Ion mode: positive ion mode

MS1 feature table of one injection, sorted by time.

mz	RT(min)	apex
145.931	5.41	1.6e1
107.076	5.43	9.1e0
100.014	5.43	7.1e0
158.003	5.44	1.7e1
100.509	5.44	1.5e1
201.006	5.44	1.1e1
139.023	5.44	6.8e0
143.962	5.45	9.5e0
155.003	5.46	2.0e1
115.969	5.49	1.6e1
117.938	5.49	6.1e0
744.217	5.50	2.9e1
102.093	5.50	2.4e1
154.997	5.51	2.2e1
745.205	5.52	4.7e1
759.197	5.52	1.1e1
236.951	5.53	1.2e1
789.167	5.53	6.1e0
177.057	5.55	7.1e0
836.272	5.56	9.1e0
801.214	5.56	2.0e1
111.987	5.56	1.7e1
171.994	5.56	1.4e1
186.960	5.57	4.1e1
111.520	5.59	1.0e1
110.020	5.61	2.3e1
140.961	5.61	6.1e0
158.006	5.62	1.9e1
659.200	5.63	3.9e1
187.965	5.63	6.1e0
115.967	5.65	1.9e1
159.966	5.65	1.2e1
112.957	5.66	1.3e1
149.956	5.66	8.1e0
139.990	5.67	1.4e1
114.967	5.67	1.0e1
185.989	5.70	1.1e1
303.885	5.70	8.1e0
110.016	5.71	1.9e1
691.224	5.72	3.0e1
159.970	5.74	1.3e1
236.935	5.77	8.1e0
139.991	5.79	1.6e1
579.136	5.80	4.5e1
145.932	5.81	1.4e1
155.002	5.82	3.0e1
185.985	5.82	1.3e1
186.961	5.83	5.0e1
172.000	5.83	1.1e1
140.991	5.88	7.7e0
115.972	5.89	1.3e1
185.993	5.89	1.0e1
130.967	5.90	5.1e1
102.092	5.91	2.3e1
139.041	5.91	2.0e1
100.513	5.94	1.3e1
102.016	5.94	1.0e1
201.004	5.95	9.1e0
137.987	5.95	9.1e0
1462.511	5.97	6.1e0
115.966	5.98	2.0e1
182.980	5.98	2.0e1
112.956	6.03	2.1e1
126.957	6.03	1.1e1
114.972	6.04	1.2e1
236.943	6.04	1.0e1
699.207	6.05	3.8e1
700.200	6.05	1.2e1
143.962	6.05	1.0e1
185.988	6.05	8.1e0
130.006	6.05	7.1e0
775.220	6.05	7.1e0
154.995	6.06	2.9e1
159.965	6.06	1.5e1
139.023	6.07	8.1e0
102.095	6.08	2.3e1
241.886	6.08	1.6e1
671.223	6.11	8.1e0
113.021	6.14	7.1e0
111.986	6.15	2.6e1
145.934	6.15	1.5e1
100.509	6.16	1.6e1
143.962	6.16	1.2e1
102.093	6.18	2.4e1
149.953	6.18	1.1e1
114.968	6.19	1.4e1
139.020	6.19	6.1e0
112.020	6.20	2.4e1
171.992	6.20	1.2e1
342.320	6.21	1.9e1
111.521	6.21	1.1e1
169.982	6.22	2.2e1
185.986	6.22	8.5e0
102.095	6.22	2.2e1
182.985	6.23	1.9e1
112.018	6.26	3.0e1
159.973	6.27	1.0e1
100.013	6.28	1.5e1
171.998	6.30	1.5e1
130.014	6.30	8.3e0
169.979	6.31	1.9e1
114.972	6.31	1.7e1
179.146	6.32	1.4e1
115.969	6.33	1.8e1
223.993	6.33	8.1e0
481.326	6.33	7.1e0
236.946	6.33	9.1e0
139.017	6.33	8.1e0
111.985	6.34	3.1e1
139.988	6.34	1.5e1
669.180	6.34	1.5e1
137.988	6.35	8.1e0
126.955	6.35	7.1e0
112.018	6.36	3.8e1
479.168	6.36	7.1e0
115.965	6.38	1.5e1
201.012	6.38	1.4e1
145.937	6.38	1.3e1
185.988	6.44	1.3e1
149.957	6.44	1.1e1
140.993	6.45	1.1e1
729.221	6.46	1.2e1
147.967	6.46	9.1e0
171.994	6.47	1.4e1
142.962	6.47	1.2e1
113.016	6.47	8.1e0
186.962	6.48	5.1e1
166.089	6.48	8.1e0
159.966	6.49	1.5e1
201.010	6.49	1.4e1
419.106	6.49	1.2e1
117.960	6.51	1.3e1
185.985	6.52	1.3e1
156.966	6.55	8.8e0
142.967	6.55	1.2e1
102.091	6.56	2.1e1
155.983	6.57	8.1e0
143.960	6.59	1.1e1
176.975	6.59	7.1e0
111.984	6.60	3.0e1
110.020	6.60	2.8e1
241.887	6.60	1.6e1
139.994	6.60	1.2e1
155.008	6.62	1.3e1
112.955	6.62	1.1e1
115.963	6.63	1.8e1
139.980	6.64	1.6e1
185.992	6.65	1.1e1
117.958	6.65	1.0e1
102.092	6.66	2.3e1
236.934	6.67	6.1e0
186.960	6.69	5.2e1
112.959	6.70	1.1e1
171.994	6.73	1.3e1
149.953	6.73	1.2e1
102.094	6.74	2.1e1
182.978	6.75	1.5e1
110.521	6.75	8.1e0
140.996	6.75	7.1e0
100.509	6.76	2.5e1
145.936	6.76	1.4e1
137.987	6.77	6.1e0
112.519	6.78	1.0e1
100.506	6.80	1.3e1
115.963	6.81	2.0e1
258.893	6.82	8.1e0
169.985	6.82	1.7e1
158.006	6.84	1.6e1
171.993	6.84	1.5e1
147.977	6.87	7.1e0
182.995	6.88	2.2e1
130.007	6.88	9.1e0
149.952	6.88	1.0e1
112.957	6.89	1.5e1
154.999	6.90	3.4e1
169.981	6.90	1.7e1
139.021	6.90	6.1e0
115.967	6.91	2.3e1
159.966	6.91	1.7e1
110.018	6.92	2.4e1
111.982	6.92	2.2e1
184.988	6.92	1.3e1
137.991	6.92	6.8e0
145.932	6.93	1.8e1
201.008	6.94	1.3e1
141.011	6.94	6.1e0
111.987	6.95	3.4e1
114.970	6.96	1.3e1
110.020	7.00	2.6e1
155.004	7.00	2.5e1
557.172	7.02	1.0e1
185.984	7.03	8.1e0
113.016	7.04	1.1e1
117.938	7.04	1.1e1
156.967	7.04	1.2e1
112.518	7.07	9.1e0
139.990	7.09	1.8e1
114.977	7.09	1.4e1
528.156	7.09	1.8e1
111.524	7.09	1.2e1
